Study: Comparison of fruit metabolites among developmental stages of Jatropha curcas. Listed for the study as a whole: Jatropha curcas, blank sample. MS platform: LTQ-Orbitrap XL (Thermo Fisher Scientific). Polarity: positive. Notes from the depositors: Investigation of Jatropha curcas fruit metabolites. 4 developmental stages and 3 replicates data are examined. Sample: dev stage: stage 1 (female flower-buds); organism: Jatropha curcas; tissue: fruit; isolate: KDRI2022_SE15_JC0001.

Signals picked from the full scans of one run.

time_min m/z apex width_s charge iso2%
46.27 742.473 1.2e5 13 1 9
46.27 747.429 1.2e5 13 1 -
46.30 261.170 6.8e4 13 - -
46.45 480.514 2.0e5 45 - -
46.45 882.542 9.1e4 15 1 14
46.45 641.402 6.8e4 13 1 -
46.51 970.552 6.1e4 20 1 -
46.54 545.344 7.7e4 22 1 -
46.57 415.198 5.9e4 71 - -
46.60 482.529 7.9e4 18 1 -
46.66 732.554 7.7e4 184 - -
46.66 680.522 7.0e4 283 - -
46.75 322.274 6.9e4 13 1 -
46.78 235.175 6.7e4 24 - -
46.84 295.227 7.7e4 13 1 -
46.84 481.517 6.6e4 44 - -
47.02 545.345 1.0e5 13 1 -
47.09 279.159 1.5e5 23 1 -
47.32 384.347 7.0e4 51 - -
47.41 297.242 6.0e5 13 1 -
47.41 279.232 1.8e5 15 1 -
47.41 338.269 8.4e4 14 1 -
47.41 626.554 6.3e4 13 1 -
47.54 812.617 1.5e5 259 - -
47.57 520.340 4.3e5 43 1 -
47.57 818.412 1.7e5 1001 - -
47.57 711.493 1.4e5 195 - -
47.57 685.478 7.9e4 195 - -
47.57 1126.688 7.9e4 689 - -
47.59 482.529 9.9e4 34 - -
47.59 833.628 6.4e4 43 - -
47.68 349.274 5.2e5 22 1 3
47.68 832.625 1.3e5 43 - -
47.68 682.580 7.9e4 15 1 -
47.68 235.185 6.3e4 18 - -
47.72 353.269 5.8e5 15 1 -
47.72 335.258 5.2e5 18 1 -
47.72 647.543 4.0e5 11 1 9
47.72 959.828 3.0e5 11 1 23
47.72 196.111 6.3e4 15 - -
